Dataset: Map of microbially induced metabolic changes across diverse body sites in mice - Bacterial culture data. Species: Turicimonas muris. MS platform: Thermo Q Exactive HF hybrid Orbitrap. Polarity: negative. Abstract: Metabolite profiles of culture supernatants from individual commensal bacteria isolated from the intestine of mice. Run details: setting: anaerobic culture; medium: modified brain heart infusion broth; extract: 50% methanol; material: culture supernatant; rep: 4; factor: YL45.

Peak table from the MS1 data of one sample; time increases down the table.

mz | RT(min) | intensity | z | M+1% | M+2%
291.876 | 4.82 | 1.4e4 | - | - | -
393.186 | 4.82 | 1.3e4 | - | - | -
547.166 | 4.82 | 1.2e4 | - | - | -
243.134 | 4.82 | 1.2e4 | - | - | -
289.879 | 4.82 | 1.1e4 | - | - | -
141.959 | 4.82 | 9.5e3 | - | - | -
348.095 | 4.82 | 9.3e3 | - | - | -
185.949 | 4.83 | 4.1e4 | - | - | -
388.186 | 4.83 | 3.9e4 | - | - | -
338.171 | 4.83 | 3.8e4 | 1 | 23 | -
270.090 | 4.83 | 2.7e4 | - | - | -
174.040 | 4.83 | 2.3e4 | - | - | -
59.996 | 4.83 | 1.2e4 | - | - | -
174.001 | 4.83 | 1.2e4 | - | - | -
182.009 | 4.83 | 1.1e4 | - | - | -
303.019 | 4.83 | 8.7e3 | - | - | -
362.016 | 4.83 | 8.4e3 | - | - | -
256.118 | 4.84 | 3.5e4 | - | - | -
125.024 | 4.84 | 2.7e4 | - | - | -
248.921 | 4.84 | 2.1e4 | - | - | -
144.991 | 4.84 | 2.0e4 | - | - | -
114.948 | 4.84 | 1.8e4 | - | - | -
165.040 | 4.84 | 1.6e4 | - | - | -
63.992 | 4.84 | 1.5e4 | - | - | -
273.977 | 4.84 | 1.5e4 | - | - | -
129.936 | 4.84 | 1.1e4 | - | - | -
280.925 | 4.84 | 9.5e3 | - | - | -
83.013 | 4.84 | 8.3e3 | - | - | -
124.001 | 4.84 | 8.3e3 | - | - | -
309.118 | 4.84 | 8.3e3 | - | - | -
347.093 | 4.85 | 7.8e4 | 1 | 11 | -
224.826 | 4.85 | 3.6e4 | - | - | -
130.014 | 4.85 | 3.6e4 | - | - | -
158.938 | 4.85 | 3.3e4 | - | - | -
95.013 | 4.85 | 2.3e4 | - | - | -
311.882 | 4.85 | 2.3e4 | - | - | -
119.946 | 4.85 | 2.1e4 | - | - | -
310.076 | 4.85 | 1.6e4 | - | - | -
163.928 | 4.85 | 1.5e4 | - | - | -
226.823 | 4.85 | 1.4e4 | - | - | -
116.006 | 4.85 | 1.4e4 | - | - | -
285.144 | 4.85 | 1.2e4 | - | - | -
309.042 | 4.85 | 1.1e4 | - | - | -
186.903 | 4.85 | 9.6e3 | - | - | -
328.150 | 4.85 | 8.9e3 | - | - | -
157.930 | 4.85 | 8.4e3 | - | - | -
201.905 | 4.85 | 7.9e3 | - | - | -
228.098 | 4.85 | 7.6e3 | - | - | -
207.918 | 4.86 | 4.8e4 | - | - | -
222.829 | 4.86 | 3.8e4 | - | - | -
101.980 | 4.86 | 3.1e4 | - | - | -
441.197 | 4.86 | 1.3e4 | - | - | -
278.069 | 4.86 | 1.0e4 | - | - | -
159.886 | 4.86 | 8.8e3 | - | - | -
129.975 | 4.87 | 4.5e4 | - | - | -
68.995 | 4.87 | 1.3e4 | - | - | -
214.879 | 4.87 | 8.8e3 | - | - | -
159.869 | 4.89 | 2.0e4 | - | - | -
151.996 | 4.89 | 1.8e4 | - | - | -
184.072 | 4.89 | 1.5e4 | - | - | -
387.139 | 4.89 | 9.6e3 | - | - | -
375.150 | 4.90 | 3.3e4 | - | - | -
313.158 | 4.90 | 3.0e4 | - | - | -
102.027 | 4.90 | 2.3e4 | - | - | -
267.855 | 4.90 | 1.6e4 | - | - | -
269.853 | 4.90 | 1.3e4 | - | - | -
189.920 | 4.90 | 9.8e3 | - | - | -
332.113 | 4.90 | 9.6e3 | - | - | -
139.944 | 4.90 | 7.7e3 | - | - | -
280.081 | 4.91 | 4.8e4 | - | - | -
395.129 | 4.91 | 3.5e4 | 1 | 20 | -
237.079 | 4.91 | 1.1e4 | - | - | -
189.857 | 4.91 | 1.0e4 | - | - | -
212.936 | 4.91 | 8.6e3 | - | - | -
185.949 | 4.92 | 4.5e4 | - | - | -
283.053 | 4.92 | 2.1e4 | - | - | -
187.071 | 4.92 | 1.3e4 | - | - | -
229.938 | 4.92 | 1.2e4 | - | - | -
175.957 | 4.92 | 1.1e4 | - | - | -
366.090 | 4.92 | 9.0e3 | - | - | -
115.040 | 4.93 | 4.1e4 | - | - | -
303.919 | 4.93 | 3.0e4 | - | - | -
187.860 | 4.93 | 1.4e4 | - | - | -
160.007 | 4.93 | 1.3e4 | - | - | -
197.056 | 4.93 | 1.3e4 | - | - | -
300.082 | 4.93 | 9.9e3 | - | - | -
351.103 | 4.94 | 1.4e4 | - | - | -
127.051 | 4.94 | 8.5e3 | - | - | -
305.069 | 4.95 | 4.2e4 | - | - | -
271.129 | 4.95 | 3.6e4 | - | - | -
220.813 | 4.95 | 3.3e4 | - | - | -
128.062 | 4.95 | 2.3e4 | - | - | -
305.916 | 4.95 | 2.2e4 | - | - | -
222.810 | 4.95 | 1.2e4 | - | - | -
324.932 | 4.95 | 1.1e4 | - | - | -
239.027 | 4.95 | 9.1e3 | - | - | -
257.818 | 4.97 | 5.1e4 | - | - | -
341.893 | 4.97 | 4.3e4 | - | - | -
339.896 | 4.97 | 3.7e4 | - | - | -
404.181 | 4.97 | 2.7e4 | - | - | -
